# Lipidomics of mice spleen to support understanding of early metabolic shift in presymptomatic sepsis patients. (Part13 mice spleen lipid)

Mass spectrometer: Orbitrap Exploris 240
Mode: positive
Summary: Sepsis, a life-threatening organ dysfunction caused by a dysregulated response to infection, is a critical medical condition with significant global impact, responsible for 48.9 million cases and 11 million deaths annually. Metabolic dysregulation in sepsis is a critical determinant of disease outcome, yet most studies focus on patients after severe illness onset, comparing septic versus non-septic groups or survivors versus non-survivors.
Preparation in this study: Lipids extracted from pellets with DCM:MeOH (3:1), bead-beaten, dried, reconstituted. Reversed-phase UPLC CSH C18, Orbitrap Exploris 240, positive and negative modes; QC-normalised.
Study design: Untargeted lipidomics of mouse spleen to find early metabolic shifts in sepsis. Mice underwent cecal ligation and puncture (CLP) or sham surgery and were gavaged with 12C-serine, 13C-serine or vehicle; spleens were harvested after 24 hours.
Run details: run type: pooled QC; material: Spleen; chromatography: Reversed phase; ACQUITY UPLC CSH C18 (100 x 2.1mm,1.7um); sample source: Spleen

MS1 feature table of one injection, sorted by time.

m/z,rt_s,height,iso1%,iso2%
667.950,39,2.3e6,55,-
367.269,39,2.2e6,-,-
375.210,39,1.9e6,-,-
384.296,39,1.6e6,-,-
429.220,39,6.4e5,-,-
357.215,40,2.5e6,38,-
725.468,40,1.8e6,71,-
483.647,40,1.7e6,58,-
445.636,40,1.7e6,-,-
442.337,40,1.3e6,-,-
251.185,40,6.2e5,-,-
276.056,40,5.3e5,-,-
235.090,40,5.3e5,-,-
344.207,41,3.8e6,18,-
399.070,41,1.4e6,-,-
401.068,41,7.6e5,-,-
446.305,41,7.4e5,-,-
439.101,42,1.7e6,-,-
996.600,42,1.2e6,48,-
268.999,43,3.2e6,-,-
299.062,43,2.3e6,-,-
627.385,43,1.1e6,-,-
249.105,43,7.8e5,-,-
228.196,43,7.5e5,-,-
279.093,43,7.2e5,-,-
310.025,43,7.1e5,-,-
267.001,43,6.0e6,-,-
477.380,43,2.8e6,-,-
421.317,43,2.0e6,-,-
498.804,43,1.9e6,-,-
308.028,43,1.8e6,-,-
206.077,43,1.0e6,-,-
263.085,43,7.7e5,-,-
619.284,44,5.5e6,43,-
219.095,44,5.0e6,19,-
587.312,44,2.1e6,-,-
297.106,44,2.0e6,-,-
724.966,44,1.6e6,-,-
486.266,44,1.0e6,-,-
867.371,45,6.8e6,51,18
203.086,45,4.1e6,-,-
446.253,45,3.8e6,-,-
473.265,45,2.5e6,-,-
851.398,45,2.4e6,-,-
680.291,45,2.1e6,-,-
325.026,45,2.0e6,-,-
227.452,45,9.3e5,-,-
502.316,45,7.2e6,33,-
516.332,45,4.8e6,32,-
736.354,45,3.3e6,71,-
703.396,45,1.7e6,-,-
472.290,45,1.6e6,-,-
500.301,45,1.6e6,-,-
441.208,45,1.5e6,-,-
547.281,45,1.5e6,-,-
585.338,45,1.4e6,-,-
483.249,45,1.1e6,-,-
476.265,45,6.9e5,-,-
223.064,46,3.1e6,-,-
208.072,46,2.6e6,-,-
514.297,46,1.8e6,-,-
297.133,46,1.6e6,-,-
289.191,46,1.2e6,-,-
735.357,46,9.0e5,-,-
540.362,46,8.5e5,-,-
516.296,47,1.2e6,-,-
312.040,47,9.1e5,-,-
499.304,47,1.2e6,-,-
228.269,47,1.1e6,-,-
530.311,47,1.0e6,-,-
269.175,47,9.2e5,-,-
602.332,47,8.2e5,-,-
219.712,47,5.6e5,-,-
367.104,48,9.9e5,-,-
483.646,48,9.0e5,111,-
357.023,48,5.0e5,-,-
295.101,49,1.1e6,-,-
540.029,49,8.0e5,-,-
429.047,49,7.1e5,-,-
429.227,49,6.2e5,-,-
390.219,49,4.4e6,29,-
219.187,49,2.4e6,-,-
436.149,49,1.3e6,44,22
288.290,50,1.4e6,-,-
413.073,50,1.1e6,-,-
214.253,50,7.7e5,-,-
373.081,50,1.5e6,29,20
472.306,50,1.0e6,32,-
335.133,50,6.1e5,-,-
452.322,52,1.1e6,25,16
307.032,52,5.7e5,-,-
470.290,52,4.1e6,28,-
567.364,52,1.5e6,36,7
414.228,52,1.2e6,-,-
533.286,52,9.4e5,26,-
578.374,52,9.1e5,53,-
792.568,52,7.5e5,42,-
460.197,52,6.5e5,28,-
304.300,52,5.0e5,-,-
297.082,53,6.5e6,-,-
299.062,53,4.4e6,21,13
225.043,53,2.8e6,-,-
224.062,53,2.1e6,8,5
225.060,53,1.9e6,-,-
298.082,53,1.3e6,-,-
748.542,53,1.3e6,43,14
281.051,53,1.2e6,-,-
337.075,53,1.1e6,21,12
315.093,53,9.4e5,23,-
399.045,53,8.8e5,33,16
227.022,53,8.2e5,-,-
299.078,53,7.7e5,16,-
339.153,53,7.3e5,24,-
530.348,53,6.3e5,34,-
866.556,53,5.9e5,-,-
248.059,53,5.5e5,-,-
331.217,53,5.3e5,22,-
506.267,54,4.7e6,32,32
266.150,54,4.3e6,12,-
210.087,54,3.5e6,9,-
433.178,54,3.4e6,29,30
704.516,54,1.7e6,37,11
516.332,54,8.8e5,27,-
450.204,54,8.1e5,27,32
478.236,54,7.8e5,23,27
542.324,54,5.1e5,-,-
660.489,54,2.3e6,34,8
578.039,54,7.9e5,-,-
782.483,54,7.5e5,-,-
265.079,54,6.0e5,18,-
616.463,55,2.5e6,30,9
478.322,55,5.6e5,31,-
572.437,56,2.7e6,28,7
350.173,56,7.0e5,20,23
528.411,57,2.7e6,32,6
850.609,57,5.7e5,43,14
484.384,58,2.8e6,25,5
806.583,58,9.0e5,43,13
302.305,58,8.7e5,17,-
492.346,58,5.3e5,65,-
440.358,59,2.3e6,25,4
762.557,59,1.4e6,46,11
503.114,59,8.5e5,30,12
470.332,59,7.0e5,46,-
718.531,60,2.1e6,37,9
396.332,60,1.8e6,21,-
447.099,60,1.2e6,40,27
429.089,60,1.2e6,42,27
878.604,60,8.7e5,43,12
372.311,60,8.6e5,25,-
448.319,60,6.8e5,43,-
379.305,60,5.5e5,-,-
494.324,60,3.1e6,26,5
834.578,60,1.7e6,46,16
442.295,60,1.2e6,28,-
369.206,60,5.2e5,26,-
305.168,60,5.0e5,-,-
790.552,61,3.2e6,47,11
674.505,61,2.7e6,36,10
335.279,61,1.4e6,18,-
352.306,61,6.9e5,16,-
633.351,61,6.0e5,-,-
425.775,61,5.4e5,68,-
630.479,62,3.2e6,37,7
850.543,62,1.5e6,54,15
224.128,62,9.8e5,-,-
781.981,62,7.4e5,-,-
526.293,62,4.4e6,28,-
746.526,62,4.3e6,39,13
510.168,62,1.5e6,44,24
487.092,62,7.9e5,-,-
416.337,62,7.5e5,-,-
277.216,62,7.3e5,-,-
398.326,62,5.2e5,-,-
702.500,63,6.3e6,36,11
586.453,63,3.2e6,31,-
357.049,63,1.6e6,22,-
355.284,63,1.0e6,-,-
566.322,63,8.1e5,-,-
316.321,64,6.5e5,-,-
359.028,64,6.3e5,-,-
248.059,64,7.2e6,-,-
282.050,64,5.6e6,-,-
207.032,64,5.0e6,-,-
406.138,64,3.7e6,39,-
542.426,64,3.4e6,33,-
250.038,64,2.7e6,-,-
322.078,64,2.6e6,32,-
341.108,64,2.6e6,36,-
283.031,64,1.9e6,-,-
229.001,64,1.8e6,-,-
203.086,64,1.8e6,-,-
393.105,64,1.5e6,-,-
375.096,64,1.3e6,-,-
448.185,64,1.3e6,47,-
249.059,64,1.2e6,-,-
301.077,64,1.1e6,-,-
209.102,64,1.0e6,-,-
250.056,64,1.0e6,-,-
420.154,64,9.5e5,-,-
252.017,64,9.0e5,-,-
542.322,64,7.5e5,-,-
549.045,64,7.3e5,-,-
820.598,64,6.9e5,51,-
397.098,64,6.2e5,-,-
283.047,65,4.1e6,12,-
498.400,65,3.2e6,32,-
226.042,65,3.1e6,-,-
570.356,65,2.8e6,25,-
227.040,65,2.3e6,-,-
554.287,65,2.2e6,44,-
473.064,65,1.5e6,-,-
228.022,65,1.3e6,-,-
443.237,65,1.0e6,-,-
209.012,65,9.1e5,-,-
229.019,65,8.3e5,-,-
209.030,65,6.2e5,-,-
284.030,65,6.0e5,-,-
478.176,65,5.2e5,-,-
502.293,66,6.7e6,32,-
448.342,66,1.9e6,48,-
572.335,66,1.1e6,-,-
267.036,66,7.8e5,-,-
303.055,66,7.8e5,-,-
476.337,66,6.4e5,-,-
233.190,66,5.9e5,-,-
570.421,66,7.0e6,34,9
620.358,66,1.4e6,-,-
564.296,66,1.4e6,43,-
776.573,66,6.3e5,-,-
454.374,67,2.7e6,28,-
732.547,67,1.1e6,39,-
672.767,67,5.9e5,63,-
442.353,67,5.8e5,-,-
526.395,68,5.3e6,28,-
424.342,68,2.4e6,28,8
478.293,68,1.0e6,-,-
528.309,68,8.9e5,29,-
291.253,68,7.4e5,-,-
393.321,68,6.3e5,-,-
530.288,68,3.8e6,33,-
410.348,68,2.5e6,24,-
688.521,68,9.4e5,42,-
482.369,69,2.5e6,28,-
349.295,69,1.6e6,20,-
644.494,69,1.0e6,45,9
366.321,69,8.1e5,23,-
438.342,70,1.3e6,28,-
400.415,70,1.2e6,29,-
471.060,70,5.5e5,40,-
546.356,71,3.5e6,33,7
600.468,71,1.1e6,35,6
305.269,71,7.7e5,19,-
556.442,72,1.1e6,38,-
539.128,72,6.4e5,51,33
449.079,72,5.2e5,30,24
512.416,73,1.1e6,30,6
282.279,74,2.6e6,21,4
521.118,74,2.1e6,45,30
300.290,74,1.6e6,20,4
561.111,74,7.3e5,49,25
585.187,74,6.2e5,-,-
556.155,75,6.8e5,52,34
468.389,75,1.1e6,26,-
732.546,77,5.9e5,42,-
341.248,77,5.6e5,21,-
284.331,77,2.3e6,20,-
548.386,77,9.9e5,35,9
688.521,77,8.7e5,38,10
424.363,77,8.0e5,30,-
475.297,77,5.3e5,38,-
330.337,78,6.6e6,21,2
572.371,79,2.8e6,31,7
644.495,79,1.3e6,37,-
363.310,79,5.8e5,25,-
539.128,80,6.4e5,-,-
482.136,81,2.2e6,38,24
600.468,81,2.0e6,36,-
447.099,81,2.0e6,33,24
584.187,81,1.2e6,-,-
570.457,81,6.5e5,-,-
518.322,81,9.6e5,31,-
302.305,81,7.2e5,30,-
285.221,81,6.4e5,23,-
317.247,82,3.0e6,-,-
530.324,82,1.4e6,34,-
357.240,82,9.9e5,28,-
357.049,82,6.3e5,-,-
431.068,83,6.7e6,34,23
556.442,83,2.7e6,33,-
494.137,83,2.1e6,-,-
309.242,83,1.4e6,21,-
508.152,83,5.8e5,-,-
526.431,83,5.6e5,37,-
426.358,83,7.0e6,-,-
466.105,83,2.7e6,-,-
415.037,83,1.5e6,-,-
270.315,84,1.2e6,-,-
512.416,85,3.7e6,-,-
359.029,85,1.6e6,-,-
525.202,85,1.2e6,-,-
226.042,85,6.5e6,-,-
283.047,85,6.0e6,-,-
283.030,85,5.5e6,-,-
375.095,85,5.2e6,-,-
250.038,85,4.9e6,-,-
341.109,85,4.9e6,31,-
494.173,85,3.9e6,-,-
229.001,85,3.8e6,-,-
285.009,85,2.6e6,-,-
495.174,85,2.6e6,-,-
228.022,85,2.3e6,-,-
454.292,85,2.2e6,-,-
268.978,85,1.4e6,-,-
203.086,86,6.4e6,-,-
322.078,86,4.8e6,-,-
548.301,86,4.7e6,-,-
227.040,86,4.5e6,-,-
256.300,86,2.9e6,-,-
241.074,86,2.5e6,-,-
227.057,86,2.2e6,-,-
547.084,86,2.2e6,-,-
227.450,86,2.0e6,-,-
209.011,86,1.9e6,-,-
249.058,86,1.8e6,-,-
267.000,86,1.7e6,-,-
209.102,86,1.5e6,-,-
503.084,86,6.2e6,50,-
468.389,86,3.6e6,-,-
462.146,86,3.2e6,-,-
424.363,88,3.2e6,-,-
623.063,88,9.5e5,-,-
452.374,90,1.5e6,-,-
480.308,90,1.4e6,-,-
380.337,90,2.0e6,-,-
846.452,90,7.2e5,-,-
368.352,90,5.5e5,-,-
505.087,91,5.0e6,45,31
363.310,91,2.3e6,25,-
464.358,91,1.2e6,-,-
480.344,91,6.8e5,-,-
436.400,91,5.8e5,-,-
238.099,91,5.3e5,-,-
568.155,92,5.3e6,41,34
561.053,92,1.3e6,52,49
548.371,92,1.2e6,-,-
582.171,92,8.8e5,45,-
545.079,92,1.0e6,51,-
319.284,94,2.0e6,20,-
412.379,94,1.0e6,26,-
710.395,94,5.1e6,40,10
373.081,94,4.2e6,32,18
637.305,94,2.2e6,42,9
682.363,94,2.0e6,33,9
558.134,94,1.7e6,43,31
696.379,94,6.2e5,36,-
596.137,95,1.1e6,-,-
597.136,95,8.5e5,-,-
482.360,95,7.9e5,27,-
510.355,96,6.2e5,33,-
438.298,97,1.8e6,23,-
595.137,99,1.7e6,-,-
613.147,99,1.3e6,52,37
658.205,99,8.7e5,53,47
508.376,100,1.1e6,31,6
532.421,100,7.3e5,32,-
441.321,100,7.1e5,25,-
481.314,100,5.1e5,26,-
464.314,101,8.1e5,24,-
561.053,103,1.3e6,48,43
545.079,103,6.8e5,51,38
505.087,103,7.1e6,48,31
540.124,103,6.4e6,46,33
568.155,103,2.5e6,52,42
429.089,103,1.6e6,36,27
345.279,103,7.9e5,26,-
582.171,103,7.0e5,45,-
650.439,103,5.1e5,37,10
630.174,104,2.1e6,54,42
462.313,105,9.0e5,31,-
355.070,107,4.3e6,28,14
447.117,107,2.0e6,-,-
613.147,107,1.1e6,54,37
464.410,108,5.2e5,31,-
369.200,109,1.0e6,23,-
521.118,109,3.9e6,43,28
382.368,109,3.5e6,25,4
373.080,109,1.8e6,29,18
556.155,109,1.6e6,48,28
584.187,109,1.2e6,45,27
561.110,109,5.7e5,56,35
300.290,110,6.4e5,18,-
428.373,112,7.2e6,27,5
540.124,113,5.9e6,46,29
568.155,113,4.4e6,54,35
505.087,113,4.4e6,45,29
561.053,113,1.7e6,46,38
545.079,113,1.4e6,-,-
582.171,113,1.3e6,54,26
470.215,114,8.7e5,28,53
